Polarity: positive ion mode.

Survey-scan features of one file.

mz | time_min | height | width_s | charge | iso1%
533.459 | 16.37 | 1.6e2 | 16 | - | -
463.386 | 16.38 | 1.7e2 | 26 | - | -
531.432 | 16.40 | 1.9e2 | 7 | - | -
615.496 | 16.40 | 1.7e2 | 7 | - | -
517.430 | 16.40 | 1.6e2 | 66 | - | -
441.359 | 16.40 | 1.6e2 | 8 | - | -
528.408 | 16.40 | 2.2e2 | 102 | - | -
401.280 | 16.40 | 1.8e2 | 52 | - | -
479.407 | 16.40 | 1.8e2 | 4 | - | -
493.430 | 16.40 | 1.7e2 | 31 | - | -
604.545 | 16.42 | 1.6e2 | 8 | - | -
545.448 | 16.42 | 1.6e2 | 5 | - | -
529.419 | 16.43 | 1.7e2 | 4 | - | -
876.651 | 16.43 | 1.6e2 | 8 | 1 | 70
535.468 | 16.44 | 1.8e2 | 3 | - | -
550.504 | 16.45 | 1.6e2 | 4 | - | -
832.629 | 16.47 | 2.1e2 | 3 | 1 | 56
101.068 | 16.49 | 4.4e2 | 130 | - | -
572.439 | 16.49 | 1.7e2 | 3 | - | -
788.600 | 16.50 | 2.8e2 | 8 | 1 | 58
529.425 | 16.50 | 1.7e2 | 6 | - | -
685.531 | 16.50 | 1.6e2 | 3 | - | -
745.576 | 16.51 | 1.9e2 | 9 | - | -
517.423 | 16.51 | 1.7e2 | 12 | - | -
542.420 | 16.51 | 1.6e2 | 4 | - | -
607.535 | 16.51 | 1.6e2 | 7 | - | -
531.430 | 16.51 | 1.8e2 | 7 | - | -
548.484 | 16.51 | 1.6e2 | 5 | - | -
575.471 | 16.52 | 1.8e2 | 3 | - | -
744.573 | 16.53 | 3.5e2 | 9 | - | -
577.489 | 16.53 | 1.7e2 | 6 | - | -
580.539 | 16.53 | 1.6e2 | 4 | - | -
454.369 | 16.54 | 1.6e2 | 11 | - | -
550.499 | 16.55 | 1.6e2 | 5 | - | -
700.549 | 16.56 | 4.4e2 | 9 | 1 | 46
447.321 | 16.56 | 3.5e2 | 3 | - | -
549.470 | 16.56 | 1.7e2 | 8 | - | -
595.513 | 16.57 | 1.6e2 | 4 | - | -
551.478 | 16.57 | 1.7e2 | 4 | - | -
601.490 | 16.57 | 1.6e2 | 14 | - | -
587.479 | 16.57 | 1.5e2 | 15 | - | -
579.506 | 16.58 | 1.7e2 | 7 | - | -
565.489 | 16.58 | 1.7e2 | 8 | - | -
465.401 | 16.59 | 1.6e2 | 6 | - | -
656.523 | 16.60 | 4.4e2 | 6 | 1 | 53
572.445 | 16.60 | 2.1e2 | 4 | - | -
605.520 | 16.60 | 1.8e2 | 21 | - | -
589.484 | 16.60 | 1.7e2 | 4 | - | -
489.399 | 16.61 | 1.6e2 | 5 | - | -
570.455 | 16.62 | 2.3e2 | 18 | - | -
617.474 | 16.62 | 2.0e2 | 3 | - | -
503.410 | 16.62 | 1.9e2 | 22 | - | -
545.447 | 16.62 | 1.8e2 | 11 | - | -
566.532 | 16.62 | 1.7e2 | 4 | - | -
612.499 | 16.62 | 4.2e2 | 8 | 1 | 55
594.556 | 16.62 | 1.7e2 | 6 | - | -
667.183 | 16.62 | 1.7e2 | 4 | - | -
600.489 | 16.62 | 1.6e2 | 17 | - | -
568.472 | 16.63 | 3.7e2 | 4 | 1 | 60
656.531 | 16.63 | 2.5e2 | 8 | - | -
549.479 | 16.63 | 1.8e2 | 5 | - | -
524.452 | 16.64 | 3.3e2 | 5 | - | -
573.447 | 16.64 | 2.4e2 | 13 | - | -
505.432 | 16.64 | 1.7e2 | 73 | - | -
538.485 | 16.65 | 2.1e2 | 3 | - | -
526.426 | 16.65 | 2.0e2 | 44 | - | -
561.468 | 16.65 | 1.8e2 | 4 | - | -
564.510 | 16.65 | 1.6e2 | 10 | - | -
568.477 | 16.66 | 3.6e2 | 4 | - | -
525.452 | 16.66 | 2.3e2 | 8 | - | -
482.407 | 16.66 | 1.9e2 | 13 | - | -
607.528 | 16.66 | 1.8e2 | 4 | - | -
536.491 | 16.66 | 1.7e2 | 19 | - | -
494.437 | 16.67 | 1.6e2 | 10 | - | -
485.376 | 16.68 | 2.2e2 | 117 | - | -
529.413 | 16.68 | 2.9e2 | 6 | - | -
480.419 | 16.68 | 2.1e2 | 11 | - | -
537.489 | 16.68 | 1.7e2 | 17 | - | -
479.417 | 16.68 | 1.6e2 | 4 | - | -
803.535 | 16.69 | 3.2e2 | 4 | 1 | 48
441.353 | 16.69 | 1.7e2 | 6 | - | -
391.271 | 16.70 | 1.7e3 | 4 | - | -
413.259 | 16.70 | 6.1e2 | 4 | 1 | 28
392.280 | 16.70 | 5.8e2 | 4 | - | -
149.020 | 16.70 | 4.6e2 | 5 | 1 | 10
279.154 | 16.70 | 2.4e2 | 5 | - | -
445.315 | 16.70 | 1.7e2 | 5 | - | -
167.031 | 16.70 | 1.5e2 | 4 | - | -
393.295 | 16.72 | 3.1e2 | 8 | - | -
574.475 | 16.72 | 1.7e2 | 8 | - | -
371.302 | 16.73 | 2.6e2 | 6 | - | -
563.485 | 16.73 | 1.6e2 | 8 | - | -
468.390 | 16.73 | 1.6e2 | 5 | - | -
590.532 | 16.73 | 1.7e2 | 10 | - | -
572.452 | 16.75 | 1.9e2 | 8 | - | -
571.465 | 16.76 | 1.7e2 | 55 | - | -
447.350 | 16.77 | 1.8e2 | 17 | - | -
550.500 | 16.77 | 1.8e2 | 18 | - | -
593.517 | 16.77 | 1.6e2 | 6 | - | -
658.526 | 16.78 | 2.0e2 | 6 | - | -
563.478 | 16.78 | 1.7e2 | 4 | - | -
549.472 | 16.80 | 1.8e2 | 8 | - | -
610.174 | 16.81 | 1.3e3 | 8 | 1 | 62
621.530 | 16.81 | 1.5e2 | 6 | - | -
624.192 | 16.82 | 2.3e2 | 8 | - | -
538.487 | 16.82 | 1.9e2 | 5 | - | -
592.544 | 16.82 | 1.8e2 | 6 | - | -
468.395 | 16.82 | 1.8e2 | 6 | - | -
625.192 | 16.82 | 1.7e2 | 8 | - | -
576.518 | 16.84 | 1.8e2 | 7 | - | -
572.444 | 16.84 | 1.9e2 | 9 | - | -
570.456 | 16.85 | 2.0e2 | 10 | - | -
562.492 | 16.85 | 1.8e2 | 4 | - | -
563.486 | 16.85 | 1.7e2 | 9 | - | -
505.425 | 16.85 | 1.7e2 | 11 | - | -
615.493 | 16.85 | 1.6e2 | 9 | - | -
614.489 | 16.86 | 2.3e2 | 29 | - | -
507.443 | 16.86 | 1.7e2 | 29 | - | -
533.467 | 16.86 | 1.6e2 | 9 | - | -
523.471 | 16.86 | 1.6e2 | 13 | - | -
645.534 | 16.86 | 1.6e2 | 8 | - | -
391.283 | 16.87 | 3.0e2 | 18 | - | -
489.391 | 16.87 | 1.8e2 | 8 | - | -
491.414 | 16.87 | 1.8e2 | 23 | - | -
539.469 | 16.87 | 1.7e2 | 4 | - | -
517.426 | 16.87 | 1.7e2 | 13 | - | -
576.506 | 16.88 | 1.8e2 | 15 | - | -
549.471 | 16.88 | 1.8e2 | 5 | - | -
632.568 | 16.88 | 1.6e2 | 5 | - | -
468.385 | 16.89 | 1.6e2 | 5 | - | -
565.491 | 16.90 | 1.7e2 | 5 | - | -
601.492 | 16.90 | 1.6e2 | 9 | - | -
572.452 | 16.90 | 1.9e2 | 4 | - | -
454.371 | 16.90 | 1.8e2 | 11 | - | -
551.476 | 16.92 | 1.9e2 | 5 | - | -
489.398 | 16.92 | 1.6e2 | 4 | - | -
517.434 | 16.92 | 1.6e2 | 4 | - | -
608.563 | 16.93 | 1.8e2 | 4 | - | -
493.431 | 16.93 | 1.7e2 | 9 | - | -
531.442 | 16.95 | 1.7e2 | 4 | - | -
600.491 | 16.96 | 1.5e2 | 5 | - | -
537.156 | 16.97 | 5.9e2 | 6 | - | -
538.157 | 16.97 | 4.1e2 | 6 | 1 | 37
619.517 | 16.97 | 1.8e2 | 3 | - | -
561.478 | 16.97 | 1.6e2 | 2 | - | -
536.155 | 16.98 | 1.0e3 | 6 | - | -
764.522 | 16.99 | 4.4e2 | 3 | 1 | 50
769.479 | 16.99 | 2.6e2 | 3 | - | -
585.468 | 17.00 | 2.0e2 | 3 | - | -
524.472 | 17.00 | 1.8e2 | 7 | - | -
636.590 | 17.00 | 1.5e2 | 9 | - | -
596.540 | 17.01 | 2.0e2 | 3 | - | -
591.503 | 17.02 | 1.7e2 | 3 | - | -
590.521 | 17.02 | 1.7e2 | 4 | - | -
526.430 | 17.03 | 2.1e2 | 4 | - | -
594.569 | 17.03 | 1.9e2 | 7 | - | -
602.520 | 17.03 | 1.6e2 | 12 | - | -
570.458 | 17.04 | 2.5e2 | 42 | - | -
658.520 | 17.04 | 2.3e2 | 14 | - | -
605.522 | 17.04 | 1.9e2 | 15 | - | -
603.501 | 17.04 | 1.6e2 | 3 | - | -
613.496 | 17.04 | 1.6e2 | 6 | - | -
552.505 | 17.05 | 2.1e2 | 4 | - | -
562.494 | 17.05 | 1.9e2 | 3 | - | -
536.484 | 17.05 | 1.8e2 | 9 | - | -
515.415 | 17.05 | 1.7e2 | 66 | - | -
612.517 | 17.05 | 1.7e2 | 9 | - | -
584.487 | 17.05 | 1.6e2 | 21 | - | -
338.315 | 17.06 | 2.4e3 | 3 | - | -
339.335 | 17.06 | 1.3e3 | 4 | - | -
675.664 | 17.06 | 7.7e2 | 3 | - | -
338.781 | 17.06 | 2.4e2 | 3 | - | -
537.474 | 17.06 | 2.3e2 | 4 | - | -
340.348 | 17.06 | 2.2e2 | 4 | - | -
228.191 | 17.06 | 2.1e2 | 5 | - | -
534.470 | 17.06 | 1.8e2 | 25 | - | -
481.428 | 17.06 | 1.7e2 | 19 | - | -
672.564 | 17.06 | 1.7e2 | 6 | - | -
321.310 | 17.06 | 1.6e2 | 5 | - | -
338.862 | 17.06 | 1.6e2 | 2 | - | -
700.573 | 17.06 | 1.6e2 | 11 | - | -
601.489 | 17.06 | 2.0e2 | 7 | - | -
596.497 | 17.06 | 1.7e2 | 6 | - | -
542.424 | 17.06 | 1.6e2 | 8 | - | -
493.427 | 17.07 | 2.2e2 | 24 | - | -
548.483 | 17.07 | 1.9e2 | 25 | - | -
543.440 | 17.07 | 1.9e2 | 83 | - | -
547.473 | 17.07 | 1.9e2 | 4 | - | -
477.403 | 17.07 | 1.9e2 | 10 | - | -
533.459 | 17.07 | 1.8e2 | 30 | - | -
556.442 | 17.07 | 1.8e2 | 10 | - | -
449.371 | 17.07 | 1.8e2 | 67 | - | -
656.544 | 17.07 | 1.7e2 | 15 | - | -
510.471 | 17.07 | 1.6e2 | 8 | - | -
467.409 | 17.07 | 1.6e2 | 4 | - | -
454.389 | 17.08 | 3.0e2 | 3 | - | -
594.550 | 17.08 | 2.5e2 | 5 | - | -
572.447 | 17.08 | 2.4e2 | 15 | - | -
489.397 | 17.08 | 2.2e2 | 20 | - | -
575.471 | 17.08 | 2.1e2 | 5 | - | -
